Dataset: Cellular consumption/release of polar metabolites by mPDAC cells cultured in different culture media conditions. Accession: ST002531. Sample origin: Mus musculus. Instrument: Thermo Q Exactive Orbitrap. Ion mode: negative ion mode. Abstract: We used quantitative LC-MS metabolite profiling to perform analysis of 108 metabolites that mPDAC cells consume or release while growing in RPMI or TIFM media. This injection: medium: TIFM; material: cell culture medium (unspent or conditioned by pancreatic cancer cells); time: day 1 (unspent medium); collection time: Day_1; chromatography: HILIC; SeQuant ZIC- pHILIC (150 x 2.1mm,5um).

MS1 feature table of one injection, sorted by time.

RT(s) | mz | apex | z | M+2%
951 | 334.967 | 2.3e4 | - | -
952 | 238.894 | 2.1e5 | - | -
952 | 252.926 | 2.5e4 | - | -
953 | 137.942 | 4.3e4 | - | -
954 | 115.005 | 4.0e4 | - | -
954 | 260.876 | 4.0e4 | - | -
954 | 423.933 | 3.6e4 | - | -
955 | 94.994 | 1.7e5 | - | -
955 | 159.481 | 3.5e4 | - | -
955 | 485.137 | 2.0e4 | - | -
957 | 350.359 | 1.9e4 | - | -
958 | 423.962 | 3.0e4 | - | -
959 | 94.973 | 5.2e4 | - | -
959 | 94.972 | 5.1e4 | - | -
959 | 318.861 | 4.1e4 | - | -
959 | 172.981 | 2.2e4 | - | -
960 | 104.005 | 3.9e4 | - | -
961 | 563.862 | 2.4e4 | - | -
963 | 662.405 | 2.1e4 | - | -
964 | 865.191 | 2.2e4 | - | -
966 | 297.920 | 2.5e4 | - | -
968 | 172.967 | 3.2e4 | - | -
968 | 334.968 | 2.2e4 | - | -
969 | 637.931 | 2.9e4 | - | -
969 | 753.671 | 2.4e4 | - | -
972 | 116.026 | 2.1e4 | - | -
974 | 94.994 | 2.1e5 | - | -
975 | 865.178 | 1.9e4 | - | -
976 | 159.484 | 3.5e4 | - | -
977 | 520.813 | 2.2e4 | - | -
982 | 172.952 | 5.1e4 | - | -
